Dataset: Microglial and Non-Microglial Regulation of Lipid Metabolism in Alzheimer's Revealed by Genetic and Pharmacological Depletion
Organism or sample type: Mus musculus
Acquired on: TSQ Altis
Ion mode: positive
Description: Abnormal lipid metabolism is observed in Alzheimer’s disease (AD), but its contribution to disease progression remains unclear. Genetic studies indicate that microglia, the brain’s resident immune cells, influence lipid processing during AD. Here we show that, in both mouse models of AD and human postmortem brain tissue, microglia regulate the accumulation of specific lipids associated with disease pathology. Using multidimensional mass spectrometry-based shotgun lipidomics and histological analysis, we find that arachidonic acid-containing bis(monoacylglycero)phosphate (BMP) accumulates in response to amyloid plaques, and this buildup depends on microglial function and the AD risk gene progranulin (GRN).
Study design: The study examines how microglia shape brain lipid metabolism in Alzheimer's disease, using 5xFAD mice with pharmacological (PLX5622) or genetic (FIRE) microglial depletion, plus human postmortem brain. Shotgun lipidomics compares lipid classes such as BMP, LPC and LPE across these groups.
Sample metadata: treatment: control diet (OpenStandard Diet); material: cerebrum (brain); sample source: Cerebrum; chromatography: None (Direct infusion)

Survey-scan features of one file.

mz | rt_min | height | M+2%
371.1 | 0.03 | 5.0e5 | -
399.3 | 0.03 | 2.4e5 | -
575.3 | 0.03 | 1.8e5 | -
370.3 | 0.03 | 1.7e5 | -
459.2 | 0.03 | 9.2e4 | -
184.0 | 0.05 | 2.2e5 | -
348.3 | 0.05 | 1.8e5 | -
595.3 | 0.05 | 1.1e5 | -
412.1 | 0.05 | 6.9e4 | -
476.1 | 0.05 | 6.2e4 | -
241.1 | 0.06 | 1.1e6 | -
197.0 | 0.06 | 7.5e5 | -
507.3 | 0.06 | 5.3e5 | 14
199.0 | 0.06 | 4.3e5 | -
506.4 | 0.06 | 3.1e5 | -
383.2 | 0.06 | 2.6e5 | -
198.0 | 0.06 | 2.4e5 | -
281.0 | 0.06 | 1.9e5 | -
400.2 | 0.06 | 1.2e5 | -
448.2 | 0.06 | 9.3e4 | -
583.2 | 0.06 | 4.9e4 | -
457.2 | 0.06 | 4.4e4 | -
428.0 | 0.06 | 4.3e4 | -
301.1 | 0.08 | 1.7e6 | 12
187.0 | 0.08 | 1.1e6 | -
186.2 | 0.08 | 2.7e5 | -
188.0 | 0.08 | 2.7e5 | -
355.1 | 0.08 | 2.3e5 | -
353.1 | 0.08 | 2.0e5 | -
382.2 | 0.08 | 1.6e5 | -
189.0 | 0.08 | 1.3e5 | -
424.9 | 0.08 | 1.2e5 | -
275.1 | 0.08 | 1.1e5 | -
564.2 | 0.08 | 9.4e4 | -
397.0 | 0.08 | 9.1e4 | -
445.2 | 0.08 | 8.7e4 | -
460.2 | 0.08 | 8.2e4 | -
569.2 | 0.08 | 6.3e4 | -
565.2 | 0.08 | 6.0e4 | -
396.2 | 0.08 | 5.6e4 | -
598.2 | 0.08 | 5.2e4 | -
461.2 | 0.08 | 4.9e4 | -
514.3 | 0.08 | 2.1e4 | -
392.0 | 0.08 | 1.8e4 | -
235.0 | 0.09 | 6.2e5 | 23
321.1 | 0.09 | 5.7e5 | -
195.0 | 0.09 | 3.8e5 | -
496.3 | 0.09 | 2.2e5 | -
191.0 | 0.09 | 2.0e5 | -
466.2 | 0.09 | 1.5e5 | -
299.0 | 0.09 | 1.5e5 | -
298.1 | 0.09 | 1.1e5 | -
426.2 | 0.09 | 1.1e5 | -
192.1 | 0.09 | 5.8e4 | -
368.2 | 0.09 | 5.5e4 | -
336.1 | 0.09 | 5.5e4 | -
539.1 | 0.09 | 5.1e4 | -
581.3 | 0.09 | 3.1e4 | -
430.4 | 0.09 | 2.8e4 | -
540.5 | 0.09 | 2.4e4 | -
534.4 | 0.09 | 2.2e4 | -
393.2 | 0.11 | 2.7e5 | -
317.1 | 0.11 | 1.9e5 | -
325.1 | 0.11 | 1.5e5 | -
255.1 | 0.11 | 1.3e5 | -
392.2 | 0.11 | 1.1e5 | -
594.3 | 0.11 | 9.0e4 | -
453.2 | 0.11 | 8.0e4 | -
574.3 | 0.11 | 7.7e4 | -
599.1 | 0.11 | 7.6e4 | -
362.2 | 0.11 | 5.9e4 | -
520.8 | 0.11 | 4.5e4 | -
503.0 | 0.11 | 3.9e4 | -
462.2 | 0.11 | 3.6e4 | -
516.1 | 0.11 | 3.0e4 | -
515.2 | 0.11 | 2.7e4 | -
266.3 | 0.11 | 1.5e4 | -
166.2 | 0.11 | 1.4e4 | -
403.2 | 0.12 | 7.4e5 | -
402.2 | 0.12 | 7.3e5 | -
404.2 | 0.12 | 6.7e5 | -
339.1 | 0.12 | 1.8e5 | -
408.2 | 0.12 | 1.2e5 | -
307.1 | 0.12 | 9.3e4 | -
432.3 | 0.12 | 8.6e4 | -
306.2 | 0.12 | 6.8e4 | -
463.3 | 0.12 | 6.8e4 | -
519.3 | 0.12 | 6.1e4 | -
587.3 | 0.12 | 5.6e4 | -
316.1 | 0.12 | 5.5e4 | -
588.2 | 0.12 | 4.7e4 | -
464.8 | 0.12 | 2.7e4 | -
248.1 | 0.12 | 2.3e4 | -
537.7 | 0.12 | 2.2e4 | -
474.5 | 0.12 | 1.4e4 | -
441.7 | 0.12 | 1.0e4 | -
546.7 | 0.12 | 8.8e3 | -
171.0 | 0.14 | 1.4e6 | -
169.1 | 0.14 | 1.0e6 | -
359.1 | 0.14 | 5.0e5 | 23
